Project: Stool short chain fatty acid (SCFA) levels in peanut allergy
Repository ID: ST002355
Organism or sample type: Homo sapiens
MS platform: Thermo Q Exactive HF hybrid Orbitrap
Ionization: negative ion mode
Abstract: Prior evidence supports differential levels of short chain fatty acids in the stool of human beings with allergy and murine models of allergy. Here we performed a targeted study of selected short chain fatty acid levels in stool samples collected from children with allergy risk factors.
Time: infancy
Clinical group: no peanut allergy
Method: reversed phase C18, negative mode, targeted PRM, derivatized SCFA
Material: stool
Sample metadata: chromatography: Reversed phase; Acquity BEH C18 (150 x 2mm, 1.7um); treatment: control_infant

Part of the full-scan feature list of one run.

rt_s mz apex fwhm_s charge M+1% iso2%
593 321.121 8.3e3 3 - - -
593 239.129 5.9e3 33 - - -
593 191.930 5.7e3 12 - - -
593 360.975 5.6e3 9 - - -
593 333.085 1.2e4 3 - - -
593 306.066 7.3e3 3 - - -
593 316.888 5.7e3 37 - - -
594 293.180 1.6e4 52 - - -
594 431.133 1.4e4 3 - - -
594 339.912 7.5e3 5 - - -
594 199.899 9.1e3 8 - - -
594 156.895 5.0e3 18 - - -
595 379.157 5.3e3 14 - - -
596 310.124 2.5e4 3 1 15 -
596 431.229 6.9e3 3 - - -
596 429.117 6.7e3 2 - - -
596 365.890 6.0e3 2 - - -
596 388.874 5.0e3 5 - - -
596 327.114 1.5e4 3 - - -
596 339.912 8.0e3 6 - - -
596 300.095 6.2e3 3 - - -
596 216.967 5.6e3 16 - - -
596 215.010 1.8e4 3 - - -
596 401.883 5.5e3 14 - - -
596 226.029 5.4e3 3 - - -
596 191.931 5.5e3 11 - - -
597 174.914 1.9e4 12 - - -
598 269.907 5.7e3 14 - - -
598 336.176 1.3e4 5 - - -
598 331.080 1.1e4 3 - - -
598 174.916 8.8e3 4 - - -
598 243.011 5.7e3 33 - - -
598 207.984 5.4e3 36 - - -
598 433.837 5.2e3 18 - - -
599 345.085 1.0e4 3 - - -
599 251.127 1.2e4 3 - - -
599 325.148 5.5e3 12 - - -
599 275.906 5.1e3 10 - - -
599 394.976 7.1e3 33 - - -
600 190.948 1.8e4 3 - - -
600 307.087 8.1e3 3 - - -
600 353.093 6.8e3 3 - - -
601 431.133 2.8e4 3 1 22 -
601 370.083 8.6e3 3 - - -
601 365.890 6.0e3 2 - - -
601 388.879 5.2e3 9 - - -
601 249.905 5.6e3 14 - - -
601 202.961 5.4e3 16 - - -
601 242.875 8.6e3 21 - - -
601 256.939 8.6e3 10 - - -
601 344.229 1.0e4 3 - - -
602 183.913 5.2e3 12 - - -
603 267.887 5.0e3 14 - - -
603 232.945 5.7e3 32 - - -
603 275.906 5.2e3 5 - - -
603 257.819 5.1e3 26 - - -
604 339.912 7.8e3 5 - - -
605 190.948 1.9e4 6 - - -
605 355.159 6.2e3 4 - - -
605 217.928 2.6e4 3 - - -
605 215.930 2.5e4 3 - - -
605 256.102 7.0e3 4 - - -
605 366.931 6.2e3 32 - - -
605 227.967 5.4e3 13 - - -
605 340.824 2.6e4 5 - - -
605 342.822 1.2e4 5 - - -
605 365.890 7.2e3 11 - - -
605 258.936 7.0e3 12 - - -
605 322.905 5.4e3 27 - - -
605 192.945 5.1e3 10 - - -
605 246.073 5.0e3 3 - - -
606 330.085 3.0e4 3 1 15 -
606 339.912 1.0e4 6 - - -
606 393.081 8.1e3 3 - - -
606 338.826 1.2e4 5 - - -
606 341.095 9.3e3 3 - - -
606 241.145 5.0e3 3 - - -
606 165.043 1.2e4 3 - - -
606 227.042 7.5e3 3 - - -
606 274.961 5.0e3 21 - - -
607 309.870 5.4e3 16 - - -
607 415.867 5.3e3 22 - - -
607 207.976 5.2e3 19 - - -
607 366.888 5.2e3 8 - - -
607 338.192 1.1e4 3 - - -
607 194.966 5.0e3 8 - - -
608 264.056 3.1e4 3 - - -
608 154.918 5.8e3 64 - - -
608 397.827 5.4e3 52 - - -
608 348.860 5.2e3 36 - - -
608 345.865 5.1e3 7 - - -
608 287.913 5.0e3 1 - - -
608 360.125 6.2e3 5 - - -
608 486.175 8.3e3 3 - - -
608 365.116 5.1e3 5 - - -
609 174.915 1.7e4 2 - - -
609 180.930 8.1e3 6 - - -
609 473.253 2.0e4 2 1 28 -
610 169.086 1.2e4 11 - - -
610 215.010 2.4e4 1 - - -
610 301.058 1.3e4 3 - - -
610 171.019 5.9e3 9 - - -
610 287.913 5.0e3 10 - - -
610 298.132 8.2e3 5 - - -
610 470.090 7.9e3 3 - - -
611 317.109 8.0e3 3 - - -
611 394.176 5.4e3 28 - - -
611 174.997 2.0e4 4 - - -
611 235.991 1.3e4 4 - - -
611 181.016 9.4e3 4 - - -
611 314.090 5.1e3 2 - - -
612 365.141 2.1e4 23 - - -
612 339.911 8.4e3 6 - - -
612 443.097 1.4e4 3 - - -
612 191.931 5.4e3 5 - - -
612 388.879 5.2e3 10 - - -
612 164.897 5.0e3 25 - - -
612 174.915 2.0e4 6 - - -
612 165.055 1.4e4 11 - - -
612 445.832 5.6e3 51 - - -
613 327.164 6.5e3 29 - - -
613 301.935 5.0e3 12 - - -
614 265.911 6.8e3 53 - - -
614 227.967 5.0e3 9 - - -
614 205.087 1.3e4 6 - - -
614 166.926 7.5e3 11 - - -
614 354.896 5.2e3 5 - - -
614 492.806 5.1e3 4 - - -
614 433.837 5.1e3 17 - - -
614 167.836 5.0e3 27 - - -
615 235.862 1.3e4 5 - - -
615 401.188 8.1e3 3 - - -
615 391.898 5.1e3 40 - - -
615 161.035 1.4e4 4 - - -
615 180.929 9.5e3 5 - - -
615 228.960 5.6e3 25 - - -
616 374.169 7.0e3 2 - - -
616 323.901 5.9e3 15 - - -
616 366.888 5.6e3 14 - - -
616 445.148 8.8e3 4 - - -
616 174.997 1.9e4 3 - - -
616 217.963 1.0e4 3 - - -
616 339.912 1.0e4 4 - - -
616 181.016 8.5e3 4 - - -
616 327.897 5.8e3 42 - - -
617 264.119 2.5e4 3 1 14 -
617 425.086 1.2e4 3 - - -
617 179.892 5.2e3 5 - - -
617 215.010 2.1e4 1 - - -
617 381.089 7.5e3 3 - - -
617 242.875 7.2e3 2 - - -
617 310.124 2.0e4 3 - - -
617 174.914 1.9e4 2 - - -
617 318.093 1.9e4 3 - - -
617 327.114 9.6e3 3 - - -
617 339.912 9.5e3 2 - - -
617 162.893 5.5e3 18 - - -
618 180.929 9.8e3 4 - - -
618 185.006 6.4e3 24 - - -
618 300.095 6.3e3 2 - - -
618 452.005 5.3e3 3 - - -
618 355.862 5.2e3 6 - - -
618 278.971 5.1e3 14 - - -
618 306.074 2.7e4 3 1 18 -
618 366.931 7.8e3 15 - - -
618 278.188 7.0e3 20 - - -
618 378.070 5.3e3 2 - - -
618 315.074 1.8e4 3 - - -
618 369.069 1.2e4 3 - - -
619 339.911 7.0e3 2 - - -
619 311.834 5.0e3 35 - - -
619 433.129 5.0e3 8 - - -
619 174.915 1.9e4 2 - - -
619 275.906 5.4e3 23 - - -
619 212.020 5.1e3 30 - - -
620 199.898 7.2e3 27 - - -
620 363.876 5.4e3 38 - - -
620 364.878 5.3e3 11 - - -
620 345.172 5.2e3 12 - - -
620 325.148 5.0e3 3 - - -
620 241.145 6.7e3 9 - - -
621 168.030 6.3e3 35 - - -
621 339.911 7.1e3 2 - - -
621 355.856 6.0e3 16 - - -
621 226.900 5.0e3 6 - - -
621 174.997 1.9e4 5 - - -
621 235.991 1.2e4 5 - - -
621 411.187 7.1e3 3 - - -
621 379.269 5.5e3 13 - - -
621 243.011 5.5e3 8 - - -
621 191.931 5.0e3 5 - - -
622 215.010 2.5e4 1 - - -
622 215.051 2.7e4 6 1 18 -
622 327.218 1.3e4 3 - - -
622 339.911 7.7e3 3 - - -
622 272.955 6.1e3 20 - - -
622 196.947 6.6e3 9 - - -
622 261.189 6.2e3 3 - - -
622 261.920 5.8e3 52 - - -
623 180.929 9.3e3 3 - - -
623 174.914 1.9e4 3 - - -
623 173.118 1.6e4 6 - - -
623 217.144 8.8e3 9 - - -
623 489.830 6.5e3 6 - - -
623 425.122 5.1e3 2 - - -
623 466.875 5.0e3 35 - - -
623 199.134 7.5e3 12 - - -
623 289.891 5.1e3 18 - - -
623 416.847 6.1e3 32 - - -
624 379.080 1.2e4 3 - - -
624 415.138 8.0e3 3 - - -
624 235.990 1.2e4 6 - - -
624 164.897 5.3e3 3 - - -
625 243.011 5.0e3 12 - - -
625 339.912 9.2e3 3 - - -
625 489.830 5.4e3 7 - - -
626 242.875 8.0e3 6 - - -
626 493.225 2.1e4 3 - - -
626 339.911 6.8e3 3 - - -
627 385.091 5.7e3 2 - - -
627 334.121 2.9e4 3 1 16 -
627 327.218 1.4e4 4 - - -
628 221.082 8.6e3 6 - - -
628 388.879 6.7e3 32 - - -
628 174.997 1.8e4 6 - - -
628 323.901 5.0e3 22 - - -
628 414.118 6.2e3 1 - - -
628 397.117 6.2e3 4 - - -
628 280.939 5.0e3 7 - - -
629 174.914 1.7e4 6 - - -
629 235.861 1.2e4 6 - - -
629 447.128 9.1e3 3 - - -
629 180.929 8.6e3 5 - - -
629 339.912 8.6e3 3 - - -
630 235.990 1.3e4 7 - - -
630 174.916 5.7e3 2 - - -
630 410.879 5.3e3 33 - - -
630 226.997 3.1e4 4 - - -
630 325.148 8.9e3 5 - - -
631 181.016 9.2e3 11 - - -
631 339.912 7.8e3 5 - - -
631 239.935 5.1e3 7 - - -
631 174.996 1.9e4 5 - - -
631 215.010 1.8e4 1 - - -
631 435.895 6.2e3 5 - - -
631 437.276 6.4e3 3 - - -
631 462.880 6.2e3 17 - - -
632 195.924 5.3e3 21 - - -
632 473.107 5.2e3 2 - - -
632 261.189 5.2e3 3 - - -
632 313.148 9.9e3 3 - - -
632 196.947 6.9e3 11 - - -
632 300.920 6.0e3 49 - - -
632 404.844 5.7e3 34 - - -
632 355.856 5.5e3 6 - - -
632 271.902 5.0e3 15 - - -
632 367.080 1.5e4 3 - - -
633 317.893 5.5e3 44 - - -
633 492.807 5.1e3 9 - - -
634 174.997 1.5e4 2 - - -
634 322.905 5.6e3 24 - - -
634 226.997 3.2e4 7 - - -
634 228.960 5.1e3 5 - - -
635 283.101 1.3e4 5 1 22 -
635 173.944 5.6e3 42 - - -
635 360.975 5.4e3 16 - - -
636 270.089 2.4e4 2 - - -
636 372.176 1.9e4 4 1 28 -
636 366.888 6.6e3 11 - - -
636 278.971 5.1e3 6 - - -
636 453.287 2.4e4 3 1 28 -
636 290.198 1.9e4 9 - - -
637 351.124 3.0e4 2 1 23 -
637 305.119 1.8e4 3 1 18 -
637 401.883 6.0e3 20 - - -
637 222.886 5.4e3 23 - - -
637 228.132 5.2e3 2 - - -
637 411.855 5.0e3 17 - - -
638 227.129 2.8e4 4 - - -
638 461.160 5.9e3 75 - - -
638 174.996 1.5e4 2 - - -
638 235.989 9.6e3 2 - - -
638 297.048 8.5e3 3 - - -
638 475.198 6.5e3 2 - - -
638 315.058 9.3e3 3 - - -
638 329.234 8.9e3 4 - - -
638 339.912 7.8e3 7 - - -
638 157.931 5.4e3 8 - - -
638 433.837 5.1e3 13 - - -
639 261.893 9.7e3 40 - - -
639 222.984 5.3e3 13 - - -
640 199.936 6.1e3 24 - - -
640 174.996 2.0e4 9 - - -
640 215.010 1.4e4 1 - - -
640 235.990 1.3e4 8 - - -
640 181.016 9.3e3 9 - - -
640 243.010 5.2e3 16 - - -
640 355.856 5.7e3 14 - - -
641 284.932 5.2e3 29 - - -
641 275.115 6.3e3 3 - - -
641 463.115 5.4e3 5 - - -
642 274.961 5.3e3 14 - - -
642 489.830 5.3e3 17 - - -
642 242.875 8.8e3 8 - - -
642 249.905 5.0e3 16 - - -
643 152.022 7.5e3 2 - - -
643 462.880 5.5e3 8 - - -
643 255.151 1.7e4 3 - - -
643 174.998 5.4e3 3 - - -
643 218.093 8.8e3 3 - - -
643 339.912 8.3e3 7 - - -
644 171.019 5.5e3 8 - - -
644 285.993 5.2e3 8 - - -
645 427.138 1.3e4 2 - - -
645 313.116 1.6e4 3 - - -
645 286.097 1.2e4 3 - - -
645 394.176 5.4e3 20 - - -
646 315.182 1.2e4 3 - - -
646 329.234 5.5e3 4 - - -
646 295.882 5.5e3 35 - - -
646 319.141 5.6e3 2 - - -
647 226.997 3.1e4 10 - - -
647 478.866 5.5e3 14 - - -
648 372.140 5.6e3 2 - - -
648 174.914 1.9e4 16 - - -
649 420.092 9.6e3 3 - - -
649 320.871 5.8e3 10 - - -
649 364.879 5.2e3 22 - - -
649 174.998 1.6e4 3 - - -
649 235.992 1.1e4 3 - - -
649 386.111 8.7e3 3 - - -
649 181.017 7.7e3 3 - - -
650 483.334 3.2e4 2 1 29 -
650 369.121 1.5e4 3 - - -
650 323.115 1.1e4 3 - - -
650 196.947 8.5e3 15 - - -
650 266.948 6.3e3 5 - - -
650 341.064 6.1e3 2 - - -
650 334.912 5.4e3 24 - - -
650 315.994 1.5e4 3 - - -
650 343.080 1.2e4 3 - - -
650 248.891 5.2e3 8 - - -
651 188.035 9.0e3 5 - - -
651 273.042 6.3e3 3 - - -
651 350.061 2.4e4 3 - - -
651 354.004 6.8e3 3 - - -
651 221.950 5.1e3 4 - - -
651 387.877 5.0e3 10 - - -
651 187.134 1.9e4 3 - - -
651 317.992 1.6e4 3 - - -
651 272.955 6.3e3 8 - - -
651 354.958 6.2e3 76 - - -
651 344.980 5.7e3 56 - - -
652 339.912 9.1e3 3 - - -
652 415.867 5.3e3 17 - - -
652 351.124 1.2e4 3 - - -
652 305.119 8.6e3 3 - - -
652 174.914 1.9e4 5 - - -
652 235.861 1.4e4 14 - - -
652 194.090 1.1e4 4 - - -
652 433.837 5.3e3 6 - - -
652 323.939 5.2e3 8 - - -
652 356.230 1.0e4 2 - - -
652 196.947 7.5e3 4 - - -
653 341.130 1.9e4 3 - - -
653 314.111 1.5e4 3 - - -
653 195.925 5.9e3 9 - - -
653 379.234 5.4e3 20 - - -
654 339.912 8.4e3 2 - - -
654 274.961 5.1e3 5 - - -
655 481.043 6.6e3 3 - - -
655 339.912 7.9e3 4 - - -
656 265.143 2.4e4 3 - - -
656 333.130 7.1e3 3 - - -
656 333.137 6.8e3 3 - - -
656 280.939 5.3e3 21 - - -
656 417.117 7.7e3 3 - - -
656 234.158 5.6e3 5 - - -
657 174.998 1.3e4 4 - - -
657 255.160 5.5e3 3 - - -
657 361.064 5.4e3 2 - - -
